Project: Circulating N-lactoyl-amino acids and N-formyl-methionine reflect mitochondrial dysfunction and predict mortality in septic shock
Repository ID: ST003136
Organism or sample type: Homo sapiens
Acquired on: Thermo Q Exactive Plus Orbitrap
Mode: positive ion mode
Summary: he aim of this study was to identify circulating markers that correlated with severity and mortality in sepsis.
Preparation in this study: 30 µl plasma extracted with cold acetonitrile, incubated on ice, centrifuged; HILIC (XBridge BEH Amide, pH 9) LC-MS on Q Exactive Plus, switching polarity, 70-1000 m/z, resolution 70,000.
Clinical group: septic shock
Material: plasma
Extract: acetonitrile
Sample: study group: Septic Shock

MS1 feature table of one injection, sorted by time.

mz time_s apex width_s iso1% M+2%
169.133 95 2.6e5 7 - -
624.446 95 2.1e5 7 - -
90.289 95 1.8e5 9 - -
81.617 95 1.4e5 6 - -
191.081 95 1.4e5 9 - -
852.678 95 1.0e5 19 - -
798.562 96 7.9e5 4 47 -
716.523 96 6.7e5 5 51 -
159.101 96 5.1e5 6 - -
194.139 96 4.4e5 5 - -
718.538 96 3.5e5 5 - -
87.622 96 2.7e5 7 - -
315.253 96 2.6e5 5 - -
143.107 96 1.6e5 6 - -
87.734 96 1.2e5 8 - -
422.326 97 1.1e6 4 28 -
783.634 97 1.1e6 11 - -
757.621 97 1.0e6 6 - -
774.563 97 9.3e5 5 48 -
673.527 97 8.9e5 5 45 -
636.010 97 8.3e5 4 - -
904.589 97 6.9e5 5 55 -
428.374 97 6.6e5 5 - -
807.631 97 6.5e5 5 31 -
755.606 97 6.1e5 4 - -
627.534 97 4.8e5 5 32 -
619.481 97 4.5e5 5 - -
78.285 97 4.5e5 5 - -
158.117 97 3.6e5 8 - -
717.587 97 3.2e5 5 - -
78.061 97 3.2e5 5 - -
715.575 97 3.2e5 5 - -
725.558 97 2.8e5 5 - -
81.064 97 2.8e5 5 - -
753.590 97 2.7e5 4 - -
538.483 97 2.6e5 4 - -
647.511 97 2.2e5 5 - -
90.183 97 2.0e5 6 - -
779.606 97 1.9e5 4 - -
165.112 97 1.7e5 6 - -
167.106 97 1.7e5 6 - -
842.634 97 1.6e5 8 - -
466.298 97 1.5e5 5 - -
797.654 97 1.5e5 8 - -
618.486 97 1.5e5 5 - -
155.118 97 1.4e5 6 - -
196.154 97 1.1e5 7 - -
785.649 98 1.0e6 6 69 -
394.295 98 8.7e5 6 - -
80.049 98 8.3e5 12 - -
396.311 98 7.9e5 5 - -
134.096 98 7.9e5 5 - -
372.311 98 6.9e5 5 - -
816.621 98 5.5e5 11 45 -
592.470 98 4.3e5 5 38 -
591.318 98 4.2e5 5 - -
506.360 98 4.2e5 6 - -
840.621 98 3.7e5 16 - -
199.108 98 3.5e5 7 - -
818.638 98 3.4e5 15 - -
157.083 98 3.2e5 7 - -
252.053 98 3.0e5 7 - -
799.668 98 2.9e5 7 - -
590.454 98 2.5e5 5 - -
844.654 98 2.1e5 8 59 -
517.330 98 2.0e5 7 - -
868.653 98 1.8e5 8 - -
180.102 98 1.6e5 6 - -
500.304 98 1.6e5 5 - -
221.092 98 1.2e5 18 - -
216.159 98 1.2e5 11 - -
550.386 100 8.6e5 7 33 -
179.128 100 5.3e5 13 - -
649.989 100 4.1e5 5 - -
589.302 100 3.2e5 6 - -
199.001 100 3.1e5 30 - -
572.370 100 2.8e5 6 - -
100.076 100 2.8e5 8 - -
182.081 100 1.9e5 9 - -
570.356 101 1.0e6 6 37 -
285.123 101 4.8e5 21 19 -
392.278 101 2.9e5 5 - -
300.134 101 2.3e5 20 - -
128.107 101 2.0e5 6 - -
408.311 101 1.3e5 8 - -
104.106 101 1.1e5 7 - -
466.329 101 8.4e4 8 - -
548.372 102 6.7e5 6 30 -
580.409 102 4.6e5 5 - -
582.423 102 4.1e5 5 - -
566.321 102 4.1e5 5 - -
86.096 102 3.1e5 40 - -
780.455 102 2.6e5 7 - -
602.393 102 2.4e5 5 - -
149.023 102 2.3e5 229 - -
366.263 103 7.9e5 4 20 -
104.107 103 5.1e5 5 - -
578.392 103 4.5e5 4 - -
508.340 103 4.0e5 5 - -
302.215 103 3.1e5 5 - -
356.279 103 2.5e5 5 - -
528.308 103 2.3e5 5 - -
533.174 103 2.0e5 5 - -
178.086 103 1.8e5 5 - -
442.352 103 1.3e5 5 - -
535.299 103 1.3e5 7 - -
146.060 103 1.0e5 21 - -
438.321 103 7.1e4 5 - -
478.329 104 2.9e5 7 - -
124.083 104 2.7e5 6 - -
458.326 104 9.6e4 27 - -
482.360 105 1.1e6 6 27 -
184.060 107 3.7e5 12 - -
201.044 107 3.5e5 8 - -
132.102 107 2.1e5 8 - -
330.264 107 1.2e5 6 - -
516.306 107 1.0e5 5 - -
141.102 107 8.5e4 7 - -
894.753 107 7.7e4 6 - -
488.153 107 7.6e4 5 - -
192.102 107 4.4e4 5 - -
112.076 108 6.8e5 7 - -
340.248 108 3.9e5 7 17 -
898.784 108 3.1e5 32 62 -
365.232 108 3.0e5 6 - -
872.769 108 2.8e5 32 61 -
896.769 108 2.7e5 25 57 -
192.105 108 2.6e5 13 - -
203.091 108 2.4e5 13 - -
203.055 108 2.4e5 11 - -
301.096 108 2.2e5 8 - -
311.145 108 2.2e5 6 - -
145.076 108 1.9e5 14 - -
111.008 108 1.3e5 6 - -
759.633 108 1.3e5 7 - -
157.076 108 1.0e5 21 - -
175.034 108 9.9e4 6 - -
195.113 108 9.6e4 11 - -
414.321 108 9.1e4 6 - -
392.288 108 8.2e4 10 - -
500.276 108 8.2e4 7 - -
913.796 108 6.8e4 20 - -
805.554 108 6.8e4 14 - -
214.144 108 6.0e4 8 - -
937.795 108 5.1e4 19 - -
287.139 108 4.6e4 21 - -
400.342 109 1.1e6 6 28 -
468.308 109 8.3e5 7 25 -
454.292 109 8.2e5 7 25 -
425.345 109 6.7e5 6 - -
266.123 109 2.9e5 12 - -
591.318 109 2.8e5 8 36 -
904.590 109 2.7e5 6 47 -
874.784 109 2.7e5 30 - -
673.527 109 2.6e5 6 - -
77.949 109 1.6e5 7 - -
725.556 109 1.4e5 15 49 -
294.155 109 1.1e5 11 - -
723.541 109 9.8e4 8 - -
392.125 109 7.2e4 15 - -
870.753 109 6.8e4 24 - -
124.076 109 6.4e4 21 - -
327.008 109 4.6e4 14 - -
296.126 110 7.7e5 7 19 -
218.092 110 7.5e5 15 15 -
398.326 110 6.2e5 7 31 -
72.081 110 3.4e5 52 - -
157.050 110 3.4e5 12 - -
134.096 110 3.1e5 7 - -
422.326 110 3.0e5 6 29 -
396.311 110 2.2e5 7 - -
500.304 110 9.3e4 8 - -
464.283 110 8.5e4 8 - -
476.276 110 8.4e4 6 - -
590.304 110 7.4e4 22 - -
161.071 110 6.5e4 10 - -
155.107 110 6.2e4 10 - -
939.810 110 6.0e4 25 - -
169.097 110 5.5e4 6 - -
410.135 110 5.1e4 7 - -
86.060 111 5.7e5 8 - -
271.079 111 4.3e5 12 15 -
298.155 111 3.4e5 15 17 -
391.284 111 3.2e5 26 - -
394.295 111 2.6e5 8 29 -
524.093 111 2.6e5 12 29 -
175.060 111 1.2e5 10 - -
205.086 111 1.1e5 24 - -
287.053 111 9.5e4 13 - -
590.454 111 5.3e4 6 - -
127.087 111 5.3e4 12 - -
227.060 113 3.3e5 11 - -
116.071 113 2.8e5 11 - -
362.151 113 2.8e5 12 24 -
198.033 113 2.4e5 12 - -
172.097 113 2.4e5 14 - -
144.102 113 2.3e5 11 - -
372.311 113 1.9e5 8 - -
90.091 113 1.3e5 64 - -
125.004 113 1.1e5 12 - -
